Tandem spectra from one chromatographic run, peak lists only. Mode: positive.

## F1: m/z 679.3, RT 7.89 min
85.0(12) 104.1(12) 127.6(10) 134.7(12) 143.1(13) 146.9(12) 154.1(11) 171.0(10) 184.0(100) 185.0(24) 207.0(12) 263.1(14) 289.4(11) 313.2(13) 319.1(11) 324.2(12) 335.2(12) 364.2(12) 375.0(10) 402.3(14) 431.2(10) 431.2(11) 521.4(12) 527.2(10) 528.2(10) 529.2(11) 581.1(17) 582.1(10) 593.3(11) 607.0(11) 617.3(11) 632.3(11) 637.2(11) 638.2(11) 677.2(10) 679.3(86)

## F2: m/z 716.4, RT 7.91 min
121.1(23) 138.0(24) 145.6(31) 183.5(23) 184.0(100) 185.0(33) 186.0(27) 195.0(34) 195.1(23) 205.1(22) 230.1(26) 245.2(30) 264.1(32) 319.2(31) 323.4(30) 325.2(24) 337.1(27) 360.5(23) 362.2(25) 370.6(26) 387.2(24) 401.2(26) 406.1(23) 417.2(27) 481.2(27) 498.7(25) 575.4(23) 579.4(25) 615.2(25) 624.3(25) 639.0(24) 654.3(31) 655.3(28) 657.3(25) 660.2(26) 660.6(25)

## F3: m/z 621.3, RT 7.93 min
108.1(50) 111.1(40) 135.1(37) 155.0(32) 158.9(38) 201.1(38) 248.1(39) 251.0(35) 257.1(100) 276.4(42) 279.2(43) 279.2(39) 290.9(34) 308.1(37) 330.7(44) 336.1(33) 341.1(32) 351.1(32) 362.1(56) 369.2(38) 378.2(38) 396.6(39) 467.2(63) 477.0(44) 481.3(43) 530.2(33) 531.2(35) 538.6(33) 552.6(56) 596.2(33) 606.2(32) 617.4(34) 617.4(35) 619.2(34) 621.2(33) 621.3(83)

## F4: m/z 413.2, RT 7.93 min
62.8(32) 79.5(44) 121.1(35) 123.1(32) 135.0(45) 146.9(36) 148.0(36) 153.0(55) 161.1(39) 162.9(29) 171.0(28) 177.1(30) 184.0(37) 194.9(29) 197.0(31) 210.9(34) 222.0(32) 224.0(30) 226.0(31) 230.9(32) 258.0(48) 261.2(39) 266.1(30) 267.1(31) 271.9(29) 274.1(35) 281.1(33) 288.1(36) 320.1(37) 351.1(30) 364.2(35) 367.1(100) 371.1(38) 404.2(37) 413.2(30) 413.2(31)

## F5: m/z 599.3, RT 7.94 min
104.1(34) 109.1(37) 110.7(45) 111.1(44) 119.1(41) 141.1(34) 160.1(38) 171.1(36) 172.1(48) 173.1(47) 175.1(43) 205.4(40) 206.5(36) 209.1(43) 212.1(36) 217.1(69) 238.1(37) 287.0(37) 288.0(35) 289.1(36) 292.1(48) 301.1(43) 319.1(36) 323.1(46) 343.1(50) 355.0(38) 366.1(38) 382.1(38) 398.1(44) 461.3(38) 468.8(39) 487.2(38) 490.2(43) 499.8(35) 596.5(100) 597.5(47)

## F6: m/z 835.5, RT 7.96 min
75.5(16) 80.4(12) 83.5(18) 85.2(15) 96.4(12) 125.0(13) 128.9(12) 132.1(13) 138.0(14) 147.0(15) 167.2(19) 184.0(100) 185.0(12) 204.0(24) 239.0(17) 242.9(11) 244.8(13) 245.2(11) 256.4(18) 350.1(14) 367.4(14) 383.1(12) 389.9(14) 419.9(17) 421.1(13) 425.1(15) 443.3(15) 459.3(16) 478.2(13) 554.1(15) 603.6(13) 696.3(17) 707.3(15) 833.4(16) 835.5(23) 835.7(13)

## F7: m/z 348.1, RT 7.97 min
104.9(20) 111.9(24) 114.3(21) 123.1(51) 135.0(25) 165.1(31) 182.0(33) 184.0(25) 186.0(31) 193.0(36) 193.0(24) 193.7(21) 195.3(23) 219.1(100) 220.1(34) 233.2(29) 233.2(25) 235.1(31) 240.0(28) 260.0(23) 264.2(27) 284.8(23) 288.1(36) 294.0(28) 295.0(23) 296.6(22) 301.1(23) 318.1(29) 319.1(36) 323.1(29) 335.1(69) 336.1(25) 339.1(25) 346.2(21) 348.1(62) 348.2(32)

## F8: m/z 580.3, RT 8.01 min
135.1(13) 164.0(12) 183.0(12) 210.1(11) 224.9(10) 227.2(13) 236.1(10) 237.1(10) 257.6(16) 261.1(13) 265.1(10) 269.2(11) 281.1(12) 282.1(13) 292.1(10) 299.1(12) 300.2(12) 310.9(13) 342.1(13) 351.1(10) 381.2(10) 408.7(15) 409.2(13) 430.2(13) 437.2(11) 443.1(12) 457.9(13) 463.2(11) 478.2(11) 480.0(11) 537.1(11) 552.1(11) 567.1(14) 568.4(10) 578.3(10) 580.3(100)

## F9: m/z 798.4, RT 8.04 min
49.2(4) 51.4(6) 93.0(5) 102.3(4) 103.9(5) 105.6(5) 109.4(5) 111.0(5) 116.8(6) 123.8(5) 125.4(6) 135.1(6) 146.9(5) 168.0(4) 174.9(4) 184.0(100) 184.4(4) 185.0(11) 212.0(5) 251.1(4) 332.9(5) 403.2(8) 404.2(9) 415.2(4) 418.5(5) 421.2(6) 433.2(5) 595.2(5) 655.7(5) 661.2(4) 741.3(7) 742.5(4) 743.3(8) 796.4(6) 796.4(7) 798.4(17)

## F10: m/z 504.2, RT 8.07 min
107.0(16) 117.9(17) 123.0(23) 133.1(20) 164.9(19) 167.1(18) 190.1(17) 193.0(16) 197.0(15) 201.1(19) 209.1(18) 216.1(16) 226.9(18) 236.1(23) 237.1(25) 239.1(16) 254.1(17) 262.1(19) 269.8(16) 313.1(17) 331.1(21) 335.1(15) 387.9(16) 391.1(18) 392.1(18) 401.3(15) 405.2(17) 431.3(18) 442.2(16) 443.3(19) 444.2(36) 445.2(18) 447.2(17) 459.3(18) 485.3(18) 504.2(100)

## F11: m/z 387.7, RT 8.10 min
128.3(30) 147.1(73) 150.0(43) 175.0(40) 177.1(27) 180.0(28) 180.4(52) 184.0(32) 194.1(28) 201.0(41) 214.9(30) 230.6(36) 262.0(30) 263.1(38) 283.1(46) 292.1(54) 293.0(33) 293.1(29) 295.0(26) 300.2(31) 303.1(34) 316.8(30) 317.1(34) 319.0(30) 319.2(38) 321.2(34) 325.8(34) 335.1(29) 339.1(28) 341.1(100) 343.2(33) 345.1(30) 348.1(27) 358.8(33) 387.3(43)

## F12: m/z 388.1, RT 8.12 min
133.1(62) 140.0(35) 140.3(34) 147.1(46) 148.1(40) 155.0(32) 169.1(35) 174.9(40) 176.2(38) 189.1(35) 194.1(40) 205.1(36) 227.6(38) 255.5(47) 256.2(33) 260.1(32) 265.1(34) 268.1(40) 275.1(29) 277.1(28) 280.2(32) 293.1(38) 297.2(34) 312.8(36) 341.1(100) 342.1(38) 343.1(36) 352.7(35) 356.7(43) 356.8(30) 360.1(35) 364.7(34) 369.2(32) 381.2(30) 385.1(35) 388.3(31)

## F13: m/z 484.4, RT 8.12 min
47.4(18) 65.4(12) 68.3(15) 77.0(13) 107.0(16) 108.9(12) 136.9(13) 137.1(15) 164.1(11) 164.5(13) 167.5(11) 173.2(11) 185.0(14) 191.1(12) 200.2(16) 206.1(14) 210.9(17) 228.2(100) 228.9(14) 229.2(23) 246.2(13) 249.1(12) 255.2(13) 256.2(16) 283.2(85) 284.2(25) 286.2(17) 291.8(12) 293.4(11) 325.2(14) 329.1(12) 351.3(11) 387.2(16) 421.3(12) 482.3(11) 484.4(42)

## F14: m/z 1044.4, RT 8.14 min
59.7(49) 162.6(36) 162.7(39) 178.1(40) 180.1(35) 206.1(52) 221.1(98) 222.1(75) 236.1(43) 249.1(75) 249.1(37) 250.1(44) 251.1(60) 264.1(39) 266.1(97) 266.1(35) 294.1(44) 295.1(38) 336.1(36) 405.2(35) 405.2(39) 408.2(91) 409.2(100) 410.2(42) 430.2(42) 524.5(43) 540.1(44) 604.3(36) 628.3(41) 659.1(77) 659.2(41) 660.1(36) 698.3(42) 841.2(42) 956.6(38) 958.4(44)

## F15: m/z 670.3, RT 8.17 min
143.0(45) 157.1(81) 186.1(66) 186.1(76) 277.4(49) 281.1(49) 288.8(46) 300.9(70) 306.1(43) 313.1(48) 319.2(51) 349.2(45) 362.1(48) 368.8(41) 375.2(59) 375.6(69) 381.2(64) 382.2(64) 403.2(45) 409.2(66) 486.2(74) 502.1(52) 503.2(79) 511.1(48) 532.3(45) 541.2(54) 577.3(45) 579.1(69) 584.2(43) 585.3(54) 591.9(55) 603.3(66) 612.3(46) 667.3(45) 668.3(50) 670.3(100)

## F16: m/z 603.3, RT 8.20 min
58.9(24) 92.2(27) 105.0(25) 109.1(25) 114.5(35) 119.1(29) 127.1(30) 135.1(35) 145.1(25) 147.0(24) 157.1(24) 159.0(32) 161.1(29) 169.1(24) 190.1(26) 212.1(25) 256.2(37) 263.1(22) 269.1(22) 292.1(43) 298.2(46) 299.1(22) 311.1(22) 323.1(24) 331.2(31) 338.2(26) 353.1(25) 370.1(24) 409.2(26) 425.2(25) 428.9(23) 507.6(26) 535.1(25) 543.3(38) 601.4(23) 603.3(100)

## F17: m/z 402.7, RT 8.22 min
82.9(39) 161.9(56) 166.5(56) 179.0(38) 184.0(75) 184.1(45) 202.0(54) 207.4(40) 229.0(53) 247.6(54) 248.1(53) 252.1(99) 252.5(43) 255.0(55) 260.6(49) 262.6(54) 283.1(43) 293.1(51) 301.1(38) 307.1(83) 323.1(53) 329.1(53) 341.1(100) 341.2(40) 342.1(91) 343.1(74) 343.7(49) 358.9(44) 359.1(53) 369.1(39) 383.2(49) 395.1(48) 400.2(61) 400.4(66) 401.1(48) 402.7(46)

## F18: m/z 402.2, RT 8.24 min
98.1(39) 116.7(38) 143.7(40) 151.1(44) 157.0(38) 166.0(53) 170.0(43) 174.1(48) 180.9(45) 184.0(42) 237.1(44) 241.9(43) 246.9(45) 247.0(40) 249.0(38) 253.6(44) 256.1(47) 261.6(59) 263.1(42) 265.2(37) 270.1(80) 274.1(55) 279.2(41) 319.1(40) 327.1(37) 333.2(37) 341.1(100) 343.1(75) 345.1(37) 353.1(38) 353.5(45) 354.8(49) 398.7(39) 402.1(42) 402.2(47) 402.2(59)

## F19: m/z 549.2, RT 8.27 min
123.0(19) 145.1(19) 146.0(17) 149.1(20) 186.5(19) 192.0(21) 209.1(17) 213.2(17) 225.0(18) 237.1(18) 244.2(19) 291.1(19) 304.2(18) 321.1(17) 336.2(20) 336.6(20) 349.1(17) 372.7(20) 377.1(17) 378.1(20) 381.2(22) 388.7(19) 393.7(20) 402.2(24) 430.2(23) 437.1(36) 450.5(19) 478.3(19) 489.2(38) 503.1(26) 504.1(18) 521.2(30) 546.7(19) 549.1(18) 549.1(19) 549.2(100)

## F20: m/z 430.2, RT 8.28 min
48.2(29) 154.9(27) 158.9(30) 161.0(23) 167.0(26) 180.9(22) 191.1(26) 217.0(25) 231.1(24) 237.3(28) 243.6(35) 247.2(22) 258.0(23) 258.1(28) 267.0(25) 275.0(21) 280.9(30) 289.0(22) 289.7(21) 290.2(20) 311.2(24) 318.1(89) 319.1(25) 319.1(22) 320.1(23) 321.1(23) 325.2(25) 335.1(20) 347.2(29) 357.1(22) 373.2(28) 374.1(23) 415.2(25) 427.3(27) 428.4(22) 430.2(100)

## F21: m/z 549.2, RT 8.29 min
149.1(17) 179.0(18) 208.0(15) 225.0(18) 235.1(25) 241.1(17) 252.1(16) 252.6(22) 283.6(20) 285.6(19) 287.6(21) 302.4(16) 304.2(19) 320.1(15) 352.0(16) 377.1(47) 394.2(16) 402.2(20) 402.7(16) 403.2(18) 406.1(17) 420.3(19) 433.2(16) 437.1(34) 438.1(15) 439.1(15) 449.2(16) 489.2(27) 490.2(28) 503.1(29) 504.2(25) 546.2(42) 547.2(16) 549.1(25) 549.2(100) 549.6(16)

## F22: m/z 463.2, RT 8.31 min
45.5(47) 57.3(38) 104.1(38) 123.1(43) 132.6(38) 145.1(32) 148.1(39) 165.1(38) 184.0(46) 191.1(42) 192.1(42) 203.1(42) 222.0(44) 223.1(34) 232.1(34) 250.1(33) 256.2(37) 290.1(45) 293.1(38) 299.0(32) 306.1(82) 328.6(44) 334.2(42) 335.1(47) 345.1(38) 348.1(34) 403.2(37) 417.2(34) 429.3(45) 434.4(38) 435.2(36) 442.1(31) 443.1(34) 458.8(45) 461.3(33) 463.2(100)

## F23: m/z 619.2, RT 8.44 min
69.8(56) 82.9(55) 110.9(62) 151.0(52) 174.0(43) 193.0(52) 247.2(43) 250.1(52) 263.1(68) 263.1(43) 273.1(46) 294.1(46) 298.1(49) 302.1(56) 309.0(68) 317.2(40) 320.1(48) 323.2(50) 335.1(40) 343.1(44) 344.1(49) 478.2(42) 481.2(43) 492.7(48) 518.2(42) 561.2(73) 563.1(51) 578.2(51) 591.3(51) 617.0(50) 617.3(76) 617.3(49) 617.4(46) 619.2(100) 619.3(42) 619.3(42)

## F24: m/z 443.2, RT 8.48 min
104.1(37) 113.0(38) 131.0(38) 135.3(40) 136.9(42) 155.1(39) 156.1(35) 156.6(41) 161.9(34) 175.1(45) 184.0(33) 202.1(31) 208.3(42) 241.1(31) 255.1(31) 299.2(37) 308.4(36) 322.1(39) 322.8(42) 323.2(66) 324.1(32) 341.2(93) 341.4(40) 342.2(48) 342.2(35) 344.2(32) 359.2(100) 360.2(35) 364.2(33) 371.0(42) 387.1(33) 393.7(31) 407.5(42) 441.2(31) 441.3(75) 443.2(36)

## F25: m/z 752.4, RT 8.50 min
50.4(4) 73.0(5) 85.0(5) 96.1(4) 131.1(5) 139.1(5) 155.0(6) 156.9(5) 158.1(5) 168.0(6) 184.0(100) 185.0(12) 199.1(5) 201.1(4) 207.9(5) 223.1(5) 295.0(4) 301.2(5) 361.2(20) 362.2(5) 369.8(5) 375.2(12) 378.2(7) 381.2(5) 390.2(7) 392.2(9) 393.2(5) 501.1(5) 609.4(6) 609.8(5) 611.4(6) 634.2(4) 694.4(4) 705.3(5) 749.3(4) 752.4(12)

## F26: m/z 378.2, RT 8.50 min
52.4(39) 123.1(41) 135.1(35) 161.1(34) 177.0(35) 181.0(32) 182.1(32) 185.0(43) 213.1(36) 223.0(45) 223.1(34) 237.6(34) 245.1(38) 248.6(30) 264.1(29) 268.2(42) 289.2(34) 293.2(34) 309.1(47) 317.1(33) 319.0(50) 324.2(29) 339.0(41) 342.2(37) 342.2(29) 343.1(29) 359.2(31) 361.3(38) 373.9(41) 375.2(40) 375.2(100) 376.2(69) 376.2(37) 376.2(75) 378.2(33) 378.3(44)

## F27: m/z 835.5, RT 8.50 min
65.2(6) 72.3(6) 75.7(5) 126.0(5) 143.1(5) 144.9(5) 168.0(5) 184.0(100) 185.0(11) 196.0(6) 199.5(4) 204.0(4) 210.0(5) 212.0(5) 215.5(4) 226.9(7) 242.1(6) 244.9(5) 245.0(5) 250.1(5) 277.1(5) 350.1(5) 385.1(5) 398.2(5) 436.7(5) 438.8(5) 467.2(5) 474.7(5) 477.2(6) 481.1(8) 582.4(6) 649.4(7) 768.3(8) 769.3(5) 819.4(5) 835.5(12)

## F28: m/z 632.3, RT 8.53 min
91.0(35) 135.9(31) 179.0(29) 187.0(39) 188.1(33) 198.1(28) 209.1(31) 227.6(31) 237.1(30) 249.1(28) 252.3(34) 254.1(30) 266.1(29) 277.1(31) 278.9(31) 284.2(34) 285.2(43) 288.9(53) 293.0(28) 293.1(49) 357.2(32) 360.2(29) 367.2(36) 399.1(30) 445.3(34) 492.9(29) 502.2(29) 554.3(31) 560.4(31) 576.3(56) 629.3(100) 630.3(40) 630.4(66) 631.9(30) 632.3(43) 632.3(31)

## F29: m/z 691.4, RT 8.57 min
48.8(11) 62.9(9) 67.9(9) 91.6(11) 95.0(11) 101.0(10) 103.5(9) 109.1(9) 115.1(12) 180.3(9) 183.3(10) 184.0(100) 185.0(27) 241.1(13) 250.6(9) 251.1(9) 269.2(9) 311.2(13) 312.2(11) 328.2(10) 364.2(15) 371.2(12) 397.2(10) 409.1(10) 433.2(10) 490.9(10) 496.4(10) 505.2(10) 509.3(9) 515.4(10) 550.4(13) 556.7(12) 623.2(11) 633.3(9) 653.4(9) 687.3(10)

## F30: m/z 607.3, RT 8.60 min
109.1(31) 131.8(27) 145.1(27) 153.0(33) 184.0(24) 209.0(25) 245.1(32) 270.2(26) 278.1(27) 295.1(24) 299.0(24) 404.5(24) 417.2(39) 429.2(29) 433.3(24) 449.1(31) 449.2(27) 459.3(25) 496.2(24) 513.2(24) 515.2(33) 516.2(35) 516.3(30) 541.2(27) 547.2(27) 561.0(24) 591.2(25) 600.0(24) 602.5(27) 604.3(29) 605.3(35) 605.3(31) 605.6(37) 607.3(100) 607.3(24) 607.4(32)

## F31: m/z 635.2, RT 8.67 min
49.5(24) 101.1(23) 109.1(23) 150.3(28) 167.1(25) 205.1(23) 211.0(57) 223.0(44) 226.9(44) 231.1(27) 233.7(24) 235.1(23) 248.1(24) 251.0(27) 269.0(45) 294.1(23) 306.2(23) 321.1(31) 325.1(24) 342.2(24) 353.1(27) 403.2(23) 460.2(23) 516.2(40) 529.3(24) 549.3(28) 565.2(29) 575.2(32) 631.2(25) 631.3(23) 632.3(36) 633.2(26) 633.2(48) 635.1(29) 635.2(100) 635.4(23)

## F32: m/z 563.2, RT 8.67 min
107.0(21) 120.5(24) 122.5(29) 123.1(24) 147.1(21) 157.1(21) 166.5(21) 172.1(23) 176.7(22) 180.0(20) 181.1(20) 193.1(21) 197.0(100) 198.1(33) 215.1(28) 234.1(30) 236.1(20) 236.1(25) 239.0(21) 257.0(23) 279.1(20) 300.1(23) 340.2(21) 341.1(24) 342.1(23) 390.3(23) 397.1(24) 401.1(21) 412.3(24) 451.1(21) 504.2(23) 505.2(20) 560.3(41) 561.2(20) 561.3(34) 563.2(86)

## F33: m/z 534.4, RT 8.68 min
77.5(21) 91.0(19) 93.0(20) 96.8(25) 111.0(16) 115.9(24) 122.0(20) 129.4(18) 158.9(20) 165.0(20) 186.0(19) 193.0(22) 205.1(16) 216.9(19) 227.0(17) 250.1(23) 256.2(100) 257.2(32) 310.1(18) 349.1(22) 375.1(18) 393.2(15) 429.4(15) 444.3(19) 445.2(16) 461.0(18) 477.2(20) 496.1(15) 530.9(22) 531.2(15) 531.3(24) 532.2(16) 532.3(19) 534.2(17) 534.4(34) 534.5(17)

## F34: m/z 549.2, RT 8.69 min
54.1(9) 81.8(11) 151.0(9) 155.0(8) 165.0(8) 179.0(16) 183.0(15) 184.0(8) 185.0(29) 201.0(9) 207.0(10) 225.0(29) 227.0(9) 235.2(11) 245.0(10) 251.1(12) 267.0(9) 279.1(9) 293.1(10) 305.5(9) 333.2(9) 377.1(15) 378.1(9) 402.2(10) 433.2(9) 434.2(11) 437.1(23) 437.2(14) 489.2(27) 491.2(10) 492.2(9) 546.2(14) 547.3(9) 547.3(13) 548.9(10) 549.2(100)

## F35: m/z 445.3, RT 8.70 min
75.5(11) 109.0(17) 138.0(21) 165.0(18) 177.1(19) 177.1(15) 181.0(26) 183.2(12) 184.9(16) 237.1(19) 244.6(32) 247.6(26) 253.9(11) 256.2(13) 262.8(20) 276.1(16) 282.2(19) 302.8(18) 311.8(23) 317.1(14) 321.2(24) 337.1(21) 341.1(17) 355.1(20) 359.1(21) 359.2(18) 367.1(26) 379.2(22) 385.1(18) 396.3(17) 399.1(22) 405.1(24) 442.3(19) 443.3(20) 445.1(17) 445.3(100)

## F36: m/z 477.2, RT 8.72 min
116.0(15) 122.1(18) 123.0(18) 135.1(20) 136.9(17) 153.0(55) 154.0(16) 159.5(32) 172.0(17) 174.1(25) 180.1(19) 192.1(22) 193.0(17) 219.1(17) 226.9(22) 243.1(19) 253.0(31) 295.1(18) 309.1(20) 333.1(18) 345.0(20) 365.1(71) 366.1(21) 366.1(31) 374.8(17) 415.3(20) 417.2(21) 419.1(15) 439.2(18) 448.7(24) 474.3(18) 475.2(19) 475.2(38) 475.3(52) 477.2(100) 477.4(26)

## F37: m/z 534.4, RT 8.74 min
67.6(15) 174.7(17) 178.0(16) 184.0(19) 205.1(12) 211.0(14) 216.9(17) 227.0(18) 228.2(31) 229.2(13) 231.2(16) 232.3(15) 244.2(12) 251.7(15) 256.2(100) 256.2(13) 257.2(13) 260.6(15) 314.0(17) 319.1(13) 341.1(17) 410.2(15) 412.8(11) 414.2(13) 420.2(13) 448.1(12) 459.2(12) 463.2(27) 475.1(15) 525.2(14) 531.3(20) 532.2(12) 532.3(14) 532.7(19) 534.2(14) 534.4(23)

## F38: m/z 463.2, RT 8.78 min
49.1(15) 49.9(11) 109.1(16) 121.1(10) 139.0(16) 157.0(20) 171.1(14) 174.9(19) 183.0(12) 187.0(13) 194.1(11) 201.0(16) 215.4(13) 228.2(10) 228.3(14) 239.5(11) 264.2(14) 265.0(11) 329.2(10) 341.1(14) 341.2(17) 351.1(50) 352.1(21) 353.1(10) 357.1(14) 404.1(13) 424.6(11) 435.2(16) 437.2(13) 443.2(12) 444.1(12) 461.2(12) 461.3(19) 461.3(11) 463.2(100) 463.3(11)

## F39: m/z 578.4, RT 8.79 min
91.5(14) 95.0(17) 135.0(17) 135.1(15) 149.1(15) 155.3(18) 157.1(15) 186.1(19) 187.1(19) 206.2(15) 218.9(15) 220.9(18) 221.1(22) 235.0(16) 246.1(18) 252.2(15) 252.3(15) 284.3(17) 300.2(27) 300.3(17) 324.1(19) 328.1(16) 331.2(16) 398.1(15) 401.2(17) 403.2(19) 416.2(15) 467.2(15) 508.2(15) 562.7(16) 576.3(22) 576.3(31) 578.2(22) 578.3(22) 578.4(100) 578.5(15)

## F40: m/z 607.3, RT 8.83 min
109.0(6) 156.1(5) 168.1(7) 179.1(6) 181.0(6) 223.1(6) 249.1(6) 253.0(7) 261.1(6) 271.9(6) 283.2(7) 312.2(5) 327.2(6) 329.2(7) 339.2(7) 341.2(6) 345.1(6) 355.2(6) 356.8(7) 360.8(6) 460.3(6) 465.3(10) 492.2(6) 501.2(10) 502.2(8) 513.2(5) 515.2(9) 527.2(6) 552.2(6) 576.2(6) 604.2(9) 604.3(7) 605.3(16) 607.1(6) 607.3(100) 607.4(7)

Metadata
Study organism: Bryozoans and Tunicates
MS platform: maXis
Study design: Benthic interaction samples (mostly bryozoans and tunicates) were collected from ARMS plates in Moorea.
Preparation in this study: Extracted with ethyl acetate and methanol; UPLC-MS/MS on a Bruker maXis qTOF.
Extract: ethyl acetate and methanol
Method: UPLC-MS/MS qTOF maXis
Setting: ARMS plates, Moorea, Pacific Ocean
Study: Moorea Interactions 2014 UPLC-MS/MS qTOF Maxis
